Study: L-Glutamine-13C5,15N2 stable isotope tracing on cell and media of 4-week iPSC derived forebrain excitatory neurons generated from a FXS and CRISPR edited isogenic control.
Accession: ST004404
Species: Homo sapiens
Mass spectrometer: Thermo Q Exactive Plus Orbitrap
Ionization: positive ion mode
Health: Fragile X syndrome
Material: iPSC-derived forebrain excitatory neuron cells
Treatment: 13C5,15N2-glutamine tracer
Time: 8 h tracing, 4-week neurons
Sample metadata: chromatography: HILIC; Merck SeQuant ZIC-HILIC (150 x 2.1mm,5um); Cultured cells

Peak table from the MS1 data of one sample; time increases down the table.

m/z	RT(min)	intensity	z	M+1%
104.037	4.41	6.7e4	-	-
354.136	4.41	6.4e4	-	-
440.148	4.43	8.1e5	1	19
159.076	4.43	4.5e5	-	-
600.184	4.43	1.8e5	1	38
221.116	4.43	1.8e5	-	-
91.055	4.43	1.8e5	-	-
462.130	4.43	1.7e5	-	-
257.041	4.43	1.4e5	-	-
288.098	4.43	1.3e5	-	-
144.138	4.43	1.2e5	-	-
264.082	4.43	1.1e5	-	-
179.082	4.43	8.3e4	-	-
647.142	4.43	8.0e4	-	-
223.075	4.43	7.2e4	-	-
257.128	4.43	6.0e4	-	-
312.105	4.46	1.7e5	-	-
164.092	4.46	1.4e5	-	-
204.134	4.46	9.6e4	-	-
154.134	4.46	7.5e4	-	-
516.212	4.46	7.0e4	-	-
168.069	4.48	5.1e5	-	-
324.092	4.48	2.5e5	-	-
243.103	4.48	2.1e5	-	-
220.133	4.48	2.0e5	-	-
124.076	4.48	1.2e5	-	-
226.108	4.48	1.0e5	-	-
209.103	4.48	8.7e4	-	-
328.165	4.48	8.7e4	-	-
625.161	4.48	8.7e4	-	-
265.155	4.48	8.6e4	-	-
175.087	4.48	6.7e4	-	-
234.185	4.48	6.5e4	-	-
212.128	4.48	6.2e4	-	-
185.129	4.48	6.2e4	-	-
291.118	4.48	5.3e4	-	-
223.125	4.48	5.2e4	-	-
227.085	4.50	2.6e5	-	-
246.114	4.50	1.3e5	-	-
267.077	4.50	1.1e5	-	-
91.054	4.50	1.1e5	-	-
622.165	4.50	1.1e5	-	-
137.065	4.50	1.0e5	-	-
367.098	4.50	1.0e5	-	-
425.201	4.50	9.9e4	-	-
555.235	4.50	9.5e4	-	-
109.040	4.50	9.3e4	-	-
83.086	4.50	7.8e4	-	-
173.092	4.50	7.8e4	-	-
232.118	4.50	7.6e4	-	-
309.227	4.50	5.1e4	-	-
126.066	4.53	5.9e5	-	-
123.041	4.53	3.8e5	-	-
264.123	4.53	2.2e5	-	-
585.259	4.53	2.0e5	-	-
139.018	4.53	1.8e5	-	-
173.129	4.53	1.7e5	-	-
133.076	4.53	9.6e4	-	-
82.034	4.53	9.0e4	-	-
290.153	4.53	9.0e4	-	-
286.310	4.53	6.8e4	-	-
182.092	4.53	6.2e4	-	-
372.103	4.55	1.7e5	-	-
186.076	4.55	1.4e5	-	-
282.133	4.55	1.2e5	-	-
220.104	4.55	1.1e5	-	-
310.110	4.55	9.5e4	-	-
561.208	4.55	8.1e4	-	-
245.101	4.55	6.8e4	-	-
146.118	4.58	6.3e5	-	-
366.095	4.58	4.4e5	-	-
274.107	4.58	2.2e5	-	-
192.052	4.58	2.2e5	-	-
428.275	4.58	2.1e5	-	-
549.247	4.58	1.3e5	-	-
283.122	4.58	1.3e5	-	-
160.097	4.58	1.3e5	-	-
230.117	4.58	1.0e5	-	-
112.112	4.58	1.0e5	-	-
708.511	4.58	1.0e5	-	-
212.106	4.58	1.0e5	-	-
176.107	4.58	8.3e4	-	-
268.177	4.58	8.2e4	-	-
134.071	4.58	7.7e4	-	-
245.149	4.58	7.1e4	-	-
397.080	4.60	2.8e5	-	-
114.037	4.60	2.5e5	-	-
353.093	4.60	2.5e5	-	-
356.115	4.60	2.4e5	-	-
157.134	4.60	1.8e5	-	-
539.227	4.60	1.6e5	-	-
105.050	4.60	1.4e5	-	-
174.058	4.60	1.3e5	-	-
724.211	4.60	9.7e4	-	-
184.133	4.60	5.7e4	-	-
111.056	4.62	6.0e5	-	-
284.197	4.62	2.2e5	-	-
263.121	4.62	2.0e5	-	-
219.076	4.62	1.8e5	-	-
370.154	4.62	1.5e5	-	-
112.040	4.62	9.7e4	-	-
115.123	4.65	9.4e5	-	-
90.092	4.65	8.7e5	-	-
355.122	4.65	6.9e5	-	-
103.055	4.65	6.6e5	-	-
353.134	4.65	2.1e5	-	-
353.145	4.65	9.5e4	-	-
122.097	4.65	8.8e4	-	-
218.139	4.67	6.7e5	-	-
258.170	4.67	6.1e5	1	15
391.072	4.67	4.8e5	1	25
169.134	4.67	1.2e5	-	-
88.278	4.67	8.2e4	-	-
228.123	4.67	8.0e4	-	-
209.095	4.70	8.4e5	-	-
136.076	4.70	2.5e5	-	-
210.050	4.70	2.1e5	-	-
510.168	4.70	2.0e5	-	-
231.077	4.70	1.7e5	-	-
488.186	4.72	6.2e5	1	16
331.109	4.72	5.4e5	-	-
182.081	4.72	5.2e5	-	-
345.087	4.72	4.4e5	-	-
174.113	4.74	3.9e5	-	-
332.111	4.74	3.2e5	-	-
311.123	4.74	2.5e5	-	-
347.082	4.74	2.5e5	-	-
176.092	4.77	2.6e5	-	-
130.123	4.77	2.2e5	-	-
184.061	4.77	1.6e5	-	-
505.242	4.79	6.1e5	-	-
166.072	4.79	5.4e5	-	-
158.081	4.79	3.9e5	-	-
166.064	4.79	3.5e5	-	-
166.156	4.79	3.0e5	-	-
77.039	4.79	2.8e5	-	-
93.070	4.79	2.6e5	-	-
213.094	4.79	1.4e5	-	-
387.194	4.81	6.9e5	1	32
262.108	4.81	6.2e5	-	-
398.128	4.81	6.0e5	-	-
161.107	4.81	4.5e5	-	-
129.139	4.81	1.5e5	-	-
162.076	4.81	1.4e5	-	-
178.086	4.81	1.3e5	-	-
148.076	4.84	8.0e5	-	-
102.047	4.84	5.6e5	-	-
105.070	4.84	3.6e5	-	-
121.065	4.84	3.6e5	-	-
171.103	4.84	2.4e5	-	-
121.076	4.84	1.8e5	-	-
140.038	4.84	1.6e5	-	-
120.090	4.86	7.1e5	-	-
515.264	4.86	5.1e5	-	-
192.102	4.86	4.9e5	-	-
119.073	4.86	3.9e5	-	-
988.163	4.86	3.7e5	-	-
120.039	4.86	3.3e5	-	-
132.081	4.86	2.8e5	-	-
307.111	4.86	2.5e5	-	-
108.053	4.86	2.3e5	-	-
145.084	4.89	9.1e5	-	-
276.157	4.89	5.8e5	-	-
120.095	4.89	3.7e5	-	-
294.127	4.89	3.4e5	-	-
279.152	4.89	2.6e5	-	-
128.107	4.89	2.5e5	-	-
258.126	4.89	2.5e5	-	-
195.123	4.89	2.4e5	-	-
86.097	4.91	8.2e5	-	-
137.065	4.91	2.9e5	-	-
294.319	4.91	2.3e5	-	-
595.288	4.91	2.2e5	-	-
166.108	4.91	2.2e5	-	-
97.041	4.91	1.2e5	-	-
73.538	4.93	5.1e5	-	-
302.124	4.93	2.5e5	-	-
214.099	4.93	2.0e5	-	-
330.112	4.93	1.9e5	-	-
82.514	4.96	7.3e5	-	-
277.141	4.96	7.3e5	-	-
320.151	4.96	6.4e5	-	-
98.983	4.96	3.9e5	-	-
73.234	4.96	3.8e5	-	-
238.071	4.96	3.2e5	-	-
142.123	4.96	2.8e5	-	-
182.165	4.96	2.5e5	-	-
77.833	4.98	2.6e5	-	-
198.113	4.98	2.4e5	-	-
101.108	4.98	2.0e5	-	-
116.107	4.98	1.8e5	-	-
170.118	4.98	1.4e5	-	-
214.144	5.00	5.6e5	-	-
114.055	5.00	2.1e5	-	-
144.138	5.00	1.3e5	-	-
89.055	5.00	1.3e5	-	-
139.098	5.03	7.2e5	-	-
333.067	5.03	5.1e5	-	-
73.234	5.03	3.0e5	-	-
212.128	5.03	2.7e5	-	-
111.044	5.03	1.5e5	-	-
214.064	5.03	1.5e5	-	-
73.077	5.05	5.0e5	-	-
280.139	5.05	4.7e5	-	-
196.133	5.05	3.3e5	-	-
294.114	5.05	2.3e5	-	-
164.038	5.05	2.1e5	-	-
206.139	5.05	1.9e5	-	-
129.067	5.05	1.8e5	-	-
232.118	5.05	1.6e5	-	-
251.185	5.05	1.5e5	-	-
152.082	5.05	1.3e5	-	-
118.123	5.05	9.6e4	-	-
330.016	5.07	4.9e5	-	-
98.097	5.07	3.5e5	-	-
112.051	5.07	3.1e5	-	-
186.113	5.07	2.4e5	-	-
276.110	5.07	2.0e5	-	-
109.102	5.07	1.5e5	-	-
147.078	5.07	1.2e5	-	-
120.066	5.07	9.6e4	-	-
85.077	5.10	2.8e5	-	-
184.181	5.10	2.8e5	-	-
309.090	5.10	2.6e5	-	-
101.071	5.10	2.5e5	-	-
174.128	5.10	1.9e5	-	-
186.076	5.10	1.7e5	-	-
408.037	5.10	1.7e5	-	-
112.040	5.10	1.7e5	-	-
313.175	5.10	1.6e5	-	-
130.123	5.10	1.5e5	-	-
117.139	5.10	1.4e5	-	-
151.087	5.10	1.4e5	-	-
237.196	5.10	1.3e5	-	-
150.103	5.10	1.0e5	-	-
103.087	5.10	1.0e5	-	-
210.113	5.12	8.8e5	-	-
170.094	5.12	4.9e5	-	-
552.171	5.12	4.5e5	-	-
164.067	5.12	3.2e5	-	-
84.081	5.12	2.8e5	-	-
236.113	5.12	2.7e5	-	-
206.048	5.12	1.3e5	-	-
100.022	5.12	1.3e5	-	-
124.076	5.12	1.2e5	-	-
79.042	5.12	1.2e5	-	-
82.066	5.12	1.1e5	-	-
215.139	5.12	1.1e5	-	-
129.139	5.12	7.1e4	-	-
582.138	5.15	5.7e5	-	-
122.071	5.15	3.8e5	-	-
283.042	5.15	3.4e5	-	-
146.027	5.15	2.4e5	-	-
156.102	5.15	1.5e5	-	-
329.998	5.15	1.4e5	-	-
284.197	5.15	1.3e5	-	-
123.067	5.15	1.2e5	-	-
178.086	5.15	9.9e4	-	-
186.124	5.15	9.2e4	-	-
120.056	5.15	6.1e4	-	-
194.085	5.17	4.0e5	-	-
681.094	5.17	2.5e5	-	-
192.090	5.17	2.2e5	-	-
132.086	5.17	1.8e5	-	-
162.076	5.17	1.6e5	-	-
213.123	5.17	1.5e5	-	-
400.244	5.17	1.2e5	-	-
162.022	5.19	8.5e5	-	-
83.061	5.19	8.4e5	-	-
275.106	5.19	7.8e5	-	-
269.080	5.19	5.6e5	-	-
144.102	5.19	3.1e5	-	-
172.097	5.19	2.1e5	-	-
384.180	5.19	2.0e5	-	-
283.122	5.19	1.4e5	-	-
114.128	5.19	1.1e5	-	-
153.074	5.19	1.1e5	-	-
192.123	5.19	8.0e4	-	-
97.076	5.22	9.3e5	-	-
95.061	5.22	8.0e5	-	-
98.072	5.22	7.9e5	-	-
107.061	5.22	7.1e5	-	-
112.087	5.22	6.8e5	-	-
109.076	5.22	5.8e5	-	-
86.100	5.22	5.8e5	-	-
190.107	5.22	4.4e5	-	-
127.123	5.22	3.7e5	-	-
145.097	5.22	3.0e5	-	-
132.115	5.22	2.8e5	-	-
140.082	5.22	2.8e5	-	-
374.023	5.22	2.7e5	-	-
94.066	5.22	2.7e5	-	-
148.097	5.22	2.6e5	-	-
123.092	5.22	2.6e5	-	-
163.098	5.22	2.4e5	-	-
275.067	5.22	2.3e5	-	-
155.118	5.22	2.2e5	-	-
137.107	5.22	2.1e5	-	-
145.134	5.22	1.9e5	-	-
154.086	5.22	1.8e5	-	-
117.074	5.22	1.8e5	-	-
134.060	5.22	1.7e5	-	-
139.087	5.22	1.7e5	-	-
250.093	5.22	1.6e5	-	-
158.081	5.22	1.5e5	-	-
126.077	5.22	1.1e5	-	-
195.113	5.22	7.0e4	-	-
234.077	5.24	6.1e5	-	-
509.218	5.24	3.8e5	-	-
192.066	5.24	3.7e5	-	-
156.077	5.24	3.4e5	-	-
370.233	5.24	2.7e5	-	-
296.096	5.24	2.1e5	-	-
250.051	5.24	2.0e5	-	-
320.134	5.24	1.9e5	-	-
140.038	5.24	1.9e5	-	-
164.092	5.24	1.3e5	-	-
75.058	5.24	1.3e5	-	-
158.060	5.24	1.1e5	-	-
241.085	5.24	1.1e5	-	-
178.097	5.24	8.3e4	-	-
235.075	5.26	8.2e5	-	-
92.111	5.26	6.9e5	-	-
316.136	5.26	6.9e5	-	-
334.093	5.26	4.5e5	-	-
175.087	5.26	4.4e5	-	-
251.160	5.26	4.3e5	-	-
158.118	5.26	2.9e5	-	-
130.065	5.26	1.7e5	-	-
134.071	5.26	1.3e5	-	-
90.055	5.26	1.1e5	-	-
210.079	5.26	8.7e4	-	-
87.094	5.29	9.1e5	-	-
353.210	5.29	8.6e5	1	22
459.190	5.29	6.7e5	-	-
276.090	5.29	5.6e5	-	-
687.215	5.29	2.6e5	-	-
279.059	5.29	2.0e5	-	-
72.045	5.29	1.1e5	-	-
188.128	5.29	1.1e5	-	-
262.091	5.31	8.5e5	-	-
302.114	5.31	5.0e5	-	-
327.206	5.31	4.6e5	-	-
132.118	5.31	4.0e5	-	-
224.111	5.31	3.7e5	-	-
132.088	5.31	3.6e5	-	-
168.077	5.31	3.4e5	-	-
228.232	5.31	3.1e5	-	-
200.184	5.31	2.6e5	-	-
143.082	5.31	2.5e5	-	-
155.154	5.31	2.5e5	-	-
146.980	5.31	2.4e5	-	-
99.056	5.31	2.4e5	-	-
227.175	5.31	2.0e5	-	-
86.105	5.31	2.0e5	-	-
236.124	5.31	1.5e5	-	-
155.082	5.31	1.2e5	-	-
550.210	5.33	9.1e5	-	-
295.104	5.33	4.1e5	-	-
312.101	5.33	1.9e5	-	-
100.051	5.33	1.7e5	-	-
124.087	5.36	6.8e5	-	-
739.282	5.36	4.7e5	-	-
110.072	5.38	6.4e5	-	-
74.061	5.41	7.6e5	-	-
204.123	5.45	9.4e5	-	-
79.477	5.45	8.8e5	-	-
237.091	5.48	8.1e5	-	-
81.976	5.50	5.4e5	-	-
956.402	5.52	8.6e5	-	-
70.065	5.55	6.8e5	-	-
477.540	5.55	5.3e5	-	-
97.042	5.57	4.1e5	-	-
70.065	5.59	5.7e5	-	-
195.080	5.64	7.5e5	-	-
132.107	5.64	5.5e5	-	-
283.096	5.66	3.9e5	-	-
239.061	5.69	9.3e5	-	-
92.037	5.69	4.4e5	-	-
132.121	5.71	5.8e5	-	-
605.248	5.71	5.2e5	-	-
145.097	5.71	4.6e5	-	-
159.092	5.73	8.2e5	-	-
158.118	5.73	3.1e5	-	-
975.384	5.76	8.3e5	1	43
98.072	5.76	6.5e5	-	-
286.159	5.76	4.9e5	-	-
368.153	5.76	4.9e5	-	-
312.111	5.76	3.9e5	-	-
157.134	5.76	2.9e5	-	-
87.094	5.76	2.1e5	-	-
185.092	5.76	1.9e5	-	-
138.049	5.78	7.1e5	-	-
118.065	5.78	7.1e5	-	-
87.027	5.78	7.0e5	-	-
297.159	5.78	6.9e5	-	-
132.081	5.78	4.7e5	-	-
200.128	5.78	3.5e5	-	-
164.092	5.78	3.2e5	-	-
170.060	5.78	2.5e5	-	-
